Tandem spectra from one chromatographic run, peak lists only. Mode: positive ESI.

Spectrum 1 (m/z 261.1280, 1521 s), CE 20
VS 70-100%: 56.9641, 261.1318, 130.9781 | S 30-70%: 187.9998, 55.9336 | M 10-30%: 130.1323, 132.9588

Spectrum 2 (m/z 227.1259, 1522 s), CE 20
VS 70-100%: 93.0715 | M 10-30%: 83.8852, 191.1836, 198.0241

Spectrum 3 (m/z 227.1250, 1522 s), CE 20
VS 70-100%: 77.0366 | S 30-70%: 93.0699, 45.0341 | M 10-30%: 106.1247, 109.9803

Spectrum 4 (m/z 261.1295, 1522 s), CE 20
VS 70-100%: 141.9591, 122.9463 | S 30-70%: 116.0520, 261.1262, 55.9367 | M 10-30%: 57.9161, 205.1424

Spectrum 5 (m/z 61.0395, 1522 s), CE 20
VS 70-100%: 60.0088, 60.3368

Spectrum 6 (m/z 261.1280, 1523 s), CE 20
VS 70-100%: 261.1266 | S 30-70%: 102.9476, 130.9995 | M 10-30%: 123.9464 | W 0-10%: 138.9216

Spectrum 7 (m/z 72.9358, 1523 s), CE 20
VS 70-100%: 55.9335 | S 30-70%: 50.2729

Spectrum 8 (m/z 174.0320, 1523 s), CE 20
VS 70-100%: 102.8394, 50.1771, 52.9991, 92.4511, 135.4789, 138.9401, 139.6858

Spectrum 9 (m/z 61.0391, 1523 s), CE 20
VS 70-100%: 43.1228

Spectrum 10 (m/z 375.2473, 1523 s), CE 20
VS 70-100%: 375.2437 | M 10-30%: 234.9474, 249.1077, 223.9678, 289.2153, 331.8897, 340.8747 | W 0-10%: 47.0262, 247.0065, 270.2137, 306.7795

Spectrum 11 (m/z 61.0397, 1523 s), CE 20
VS 70-100%: 44.0130 | M 10-30%: 52.1875, 54.8945, 59.5058

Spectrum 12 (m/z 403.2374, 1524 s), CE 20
VS 70-100%: 403.2398 | M 10-30%: 65.9442, 103.0195, 145.0567, 201.9716, 235.9723, 237.7865, 254.1368, 264.2580, 311.1389

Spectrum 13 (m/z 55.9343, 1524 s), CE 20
VS 70-100%: 55.9333

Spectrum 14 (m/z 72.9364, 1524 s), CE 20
VS 70-100%: 72.9384 | M 10-30%: 52.8733

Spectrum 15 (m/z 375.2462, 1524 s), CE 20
VS 70-100%: 375.2455 | W 0-10%: 341.2664, 357.8598, 50.9887, 176.8668, 290.2595

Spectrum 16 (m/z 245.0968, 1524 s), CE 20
VS 70-100%: 57.0690 | S 30-70%: 245.0959 | M 10-30%: 47.7881, 51.0965, 62.0940, 70.7248, 73.2127, 74.3671, 82.5432, 86.2130, 101.3481, 111.6862

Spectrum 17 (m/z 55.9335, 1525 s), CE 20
VS 70-100%: 55.9350 | W 0-10%: 41.1720

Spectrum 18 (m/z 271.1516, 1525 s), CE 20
VS 70-100%: 123.1149, 150.9343, 86.0596, 220.9206 | M 10-30%: 82.9407, 119.0098, 238.2958

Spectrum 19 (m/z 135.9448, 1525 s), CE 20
VS 70-100%: 43.0167 | S 30-70%: 72.9372 | M 10-30%: 49.9169, 52.5515, 76.1244, 132.6835

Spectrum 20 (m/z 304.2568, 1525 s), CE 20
VS 70-100%: 229.9506 | S 30-70%: 209.0579, 184.9714 | M 10-30%: 195.9417, 58.9156, 267.2352

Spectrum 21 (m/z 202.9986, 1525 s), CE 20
VS 70-100%: 43.0176, 98.9859, 55.9333 | M 10-30%: 103.3836, 153.6729

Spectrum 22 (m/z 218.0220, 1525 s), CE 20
VS 70-100%: 176.9833, 55.9341 | M 10-30%: 56.9421, 53.9386 | W 0-10%: 41.8566, 44.7774, 46.8754, 53.6072, 54.7526, 58.4244, 61.7897, 70.2563, 79.7092, 81.0280, 90.1474, 150.4363, 164.1023, 204.5665

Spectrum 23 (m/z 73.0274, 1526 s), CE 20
VS 70-100%: 55.9340 | M 10-30%: 48.7797, 70.2550

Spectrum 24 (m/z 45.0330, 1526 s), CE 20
VS 70-100%: 40.9836

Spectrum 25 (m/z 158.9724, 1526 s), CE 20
VS 70-100%: 56.9424 | M 10-30%: 64.5982, 79.6012, 88.2003, 120.8480

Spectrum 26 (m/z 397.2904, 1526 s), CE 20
VS 70-100%: 271.1487, 45.0332 | S 30-70%: 43.0565, 89.0580, 226.0371, 61.0382, 47.0371, 209.1144, 67.0528, 193.9314, 133.0804, 155.9924 | M 10-30%: 197.9312, 206.9292, 354.7061

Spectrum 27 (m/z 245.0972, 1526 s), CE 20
VS 70-100%: 57.0691 | M 10-30%: 70.9563, 184.0622, 191.9754, 206.1522, 207.9615, 216.0163

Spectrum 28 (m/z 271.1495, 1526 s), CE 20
VS 70-100%: 55.0556, 190.9509, 57.0687 | S 30-70%: 45.0326, 192.9673 | M 10-30%: 156.9124

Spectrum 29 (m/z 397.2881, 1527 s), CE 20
VS 70-100%: 45.0331, 61.0395 | S 30-70%: 41.0390, 148.9195, 339.2545, 245.1081 | M 10-30%: 271.1622, 303.8405, 291.1022 | W 0-10%: 246.1822, 278.3190, 370.2597, 373.8005

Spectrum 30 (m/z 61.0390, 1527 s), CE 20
VS 70-100%: 43.9847

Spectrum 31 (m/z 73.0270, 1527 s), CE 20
VS 70-100%: 52.5754, 55.1440, 63.4087

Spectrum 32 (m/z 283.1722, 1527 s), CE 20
VS 70-100%: 45.0335, 46.0656, 43.0483, 148.8979 | S 30-70%: 109.1015 | M 10-30%: 45.0428, 76.5708, 85.2670, 130.3009, 165.5997, 207.7575

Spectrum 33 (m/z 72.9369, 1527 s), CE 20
VS 70-100%: 55.9346 | W 0-10%: 40.7836

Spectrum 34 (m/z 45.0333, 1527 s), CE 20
VS 70-100%: 41.8078

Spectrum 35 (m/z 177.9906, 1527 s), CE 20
VS 70-100%: 56.1005, 66.5301, 142.2948

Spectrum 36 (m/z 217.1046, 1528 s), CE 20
VS 70-100%: 114.9822, 70.9586 | S 30-70%: 68.9606, 43.0547 | M 10-30%: 125.9106

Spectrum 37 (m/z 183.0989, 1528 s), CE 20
VS 70-100%: 43.3854, 48.7775, 50.4235, 58.9928, 65.1362, 89.5574, 94.3926, 103.0898, 128.9874, 141.7404, 145.3559

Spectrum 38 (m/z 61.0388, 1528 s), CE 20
VS 70-100%: 44.0859

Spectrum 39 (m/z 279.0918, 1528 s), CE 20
VS 70-100%: 135.9445 | S 30-70%: 133.9494, 201.0478, 43.0568, 45.0333, 72.9550, 130.9800, 204.9875, 217.9327, 114.9571, 95.0027, 158.9733, 142.9784, 179.0008, 118.9397, 159.9567, 117.9324, 134.9708, 55.9323, 279.0926 | M 10-30%: 205.0134, 56.9407, 218.9328, 129.9679 | W 0-10%: 221.1329, 231.7421, 264.1201, 272.8450

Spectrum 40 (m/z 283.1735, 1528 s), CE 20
VS 70-100%: 45.0333 | S 30-70%: 57.0701, 41.0403, 43.0178, 59.0617 | M 10-30%: 89.0600, 58.0825, 83.0870, 241.0849, 165.7963 | W 0-10%: 82.5746, 168.0316, 168.2456, 169.2624, 212.3177

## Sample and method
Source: Homo sapiens
Mass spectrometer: Bruker TIMS tof MS
Extract: FASP residue (concentrate)
Material: urine
This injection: chromatography: Reversed phase; Bruker Intensity Solo 1.8 C18-2 (2.1 × 100 mm 1.8 μm 90 Å)
Study: Evaluation of FASP protocol for a mass spectrometry based multiomics analysis of urine sample
